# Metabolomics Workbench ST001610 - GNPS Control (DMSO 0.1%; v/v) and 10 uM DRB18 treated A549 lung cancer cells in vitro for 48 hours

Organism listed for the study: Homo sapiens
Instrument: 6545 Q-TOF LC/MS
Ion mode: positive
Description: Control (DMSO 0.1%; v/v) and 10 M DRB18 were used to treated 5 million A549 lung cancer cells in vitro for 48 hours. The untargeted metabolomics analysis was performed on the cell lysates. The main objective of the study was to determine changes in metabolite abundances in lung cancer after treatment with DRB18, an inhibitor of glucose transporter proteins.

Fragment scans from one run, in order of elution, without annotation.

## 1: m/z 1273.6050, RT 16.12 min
**vs (> 50 %)** 637.3071
**s (15–50 %)** 581.2427 638.3069
**m (4–15 %)** 582.2455 639.3104
**w (≤ 4 %)** 525.1773

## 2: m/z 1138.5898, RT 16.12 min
**vs (> 50 %)** 361.2740 363.2895 502.2941
**s (15–50 %)** 62.0600 362.2751 484.2816 503.2924
**m (4–15 %)** 203.1787 364.2931 441.2361 485.2832 504.3059
**w (≤ 4 %)** 93.0709 121.0986 142.0235 198.0479 216.0662 269.2256 287.2354 330.2758 365.2701 442.2435

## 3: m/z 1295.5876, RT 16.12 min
**vs (> 50 %)** 659.2891
**s (15–50 %)** 660.2904
**m (4–15 %)** 661.2981

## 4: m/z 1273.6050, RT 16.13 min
**vs (> 50 %)** 637.3063
**s (15–50 %)** 581.2411 638.3093
**m (4–15 %)** 582.2470 639.3121
**w (≤ 4 %)** 583.2459

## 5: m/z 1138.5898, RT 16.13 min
**vs (> 50 %)** 361.2740 363.2885
**s (15–50 %)** 62.0599 362.2754 502.2935 503.2921
**m (4–15 %)** 269.2243 364.2927 484.2815 485.2794 486.2881 504.3039
**w (≤ 4 %)** 93.0693 127.0760 175.1462 330.2785 505.3107

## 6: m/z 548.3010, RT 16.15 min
**vs (> 50 %)** 119.0854
**s (15–50 %)** 120.0879 133.0657
**m (4–15 %)** 111.0411 184.0756 263.1249
**w (≤ 4 %)** 81.0320 83.0498 86.0966 129.0539 135.0816 157.0988 397.1969

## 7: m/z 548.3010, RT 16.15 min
**vs (> 50 %)** 119.0852
**m (4–15 %)** 111.0433 120.0878 133.0649 134.0672 263.1298
**w (≤ 4 %)** 69.0321 91.0519 135.0776 184.0750 264.1324

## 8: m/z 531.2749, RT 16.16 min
**vs (> 50 %)** 119.0850
**m (4–15 %)** 120.0878 133.0639 263.1295
**w (≤ 4 %)** 71.0868 83.0489 89.0565 111.0444 129.0508 135.0762 184.0753 243.0989

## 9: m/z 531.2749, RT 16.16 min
**vs (> 50 %)** 119.0856
**m (4–15 %)** 120.0897 133.0658 263.1256
**w (≤ 4 %)** 69.0330 104.1047 105.0713 111.0431 133.0855 135.0772 243.0963

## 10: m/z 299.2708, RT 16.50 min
**vs (> 50 %)** 299.2710
**w (≤ 4 %)** 62.0600 212.2400 239.2393 283.2592

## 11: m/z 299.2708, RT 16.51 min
**vs (> 50 %)** 299.2701
**m (4–15 %)** 62.0602
**w (≤ 4 %)** 283.2662

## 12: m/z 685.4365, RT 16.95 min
**vs (> 50 %)** 685.4349
**m (4–15 %)** 184.0724
**w (≤ 4 %)** 71.0838 73.0429 73.0646 81.0328 83.0475 133.0851 189.0882 207.0300 221.0885 222.0919 235.0489 289.1461 324.1086 342.0177 343.0262 357.0814 404.0741 430.0843 432.0916 547.3580

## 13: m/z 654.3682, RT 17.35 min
**vs (> 50 %)** 637.3415
**s (15–50 %)** 353.1872 638.3448
**m (4–15 %)** 165.0301 581.2780 582.2808 639.3401
**w (≤ 4 %)** 92.0629 116.0351 129.0505 155.1119 184.0704 241.1412 285.2468 297.1214 320.0542 347.0512 354.1957 469.1530 586.5341 636.5992 640.3580

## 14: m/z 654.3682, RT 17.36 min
**vs (> 50 %)** 637.3409
**s (15–50 %)** 353.1872 581.2737 638.3453
**m (4–15 %)** 133.0858 582.2772 639.3480
**w (≤ 4 %)** 85.0998 97.0994 117.0903 166.0361 184.0655 264.1952 316.2787 354.0013 354.1844 525.2111 598.2163

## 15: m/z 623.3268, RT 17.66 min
**vs (> 50 %)** 117.0093 417.1574
**s (15–50 %)** 57.0683 83.0483 147.0212 361.0934 387.1496 418.1639 623.3220
**m (4–15 %)** 95.0820 133.0973 146.9784 159.0223 165.0339 211.0488 223.0567 230.2460 267.1012 305.0393 323.1789 353.1922 362.0911

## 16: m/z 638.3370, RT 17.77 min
**vs (> 50 %)** 509.1859 621.3124
**s (15–50 %)** 57.0690 215.1428 271.2061 279.1119 335.1753 336.1797 453.1227 510.1889 565.2460 622.3176
**m (4–15 %)** 121.1023 147.1131 193.0426 213.1634 223.0487 243.1750 511.1858 566.2526 567.2594 623.3140

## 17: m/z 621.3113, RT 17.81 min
**vs (> 50 %)** 117.0099 417.1580
**s (15–50 %)** 57.0690 83.0482 353.1856 361.0929 509.1838 621.3138
**m (4–15 %)** 147.0229 165.0331 215.0835 215.1402 223.0527 271.2063 279.1160 323.1835 331.0788 335.1776 387.1487 418.1595 453.1233 510.1923

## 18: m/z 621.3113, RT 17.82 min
**vs (> 50 %)** 83.0483 117.0097 417.1591
**s (15–50 %)** 57.0696 361.0970 509.1845
**m (4–15 %)** 147.0206 184.0752 213.1609 215.0827 223.0508 279.1175 331.0848 335.1753 353.1841 362.0947 371.1971 387.1490 418.1592 453.1186 510.1817 621.3105

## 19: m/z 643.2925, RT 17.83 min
**vs (> 50 %)** 643.2931
**m (4–15 %)** 129.0505 165.0925 184.0751
**w (≤ 4 %)** 83.0822 85.1030 97.0954 133.0811 151.0711 170.0822 179.0732 283.0107 285.2480 327.2195 341.6855 357.2183 376.1726 503.3817 504.3491 560.3519 583.5333 585.3143

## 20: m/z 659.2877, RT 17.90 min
**vs (> 50 %)** 659.2851
**s (15–50 %)** 184.0730
**m (4–15 %)** 81.0712 95.0852 109.0996 113.0519 123.0797 171.0991 213.1660 249.2225 279.2674 299.1181 301.0988 314.2853 339.2933 401.1455 495.2735 551.3101 565.2582 569.4233 607.3939 644.3837

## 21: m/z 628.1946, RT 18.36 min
**vs (> 50 %)** 355.0713
**s (15–50 %)** 73.0460 223.0638 341.0172 356.0724 357.0688 371.0991
**m (4–15 %)** 207.0277 224.0642 225.0623 226.0617 267.0001 281.0483 282.0488 297.0828 342.0192 343.0162 372.1033 373.0958 429.0873 430.0869
**w (≤ 4 %)** 149.0447

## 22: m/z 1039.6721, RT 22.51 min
**vs (> 50 %)** 184.0742
**s (15–50 %)** 104.1073 496.3379 520.3394 521.3412
**m (4–15 %)** 497.3487 522.3519 544.3372 545.3455 1039.6730
**w (≤ 4 %)** 86.0955 185.0779 478.3251 523.3394
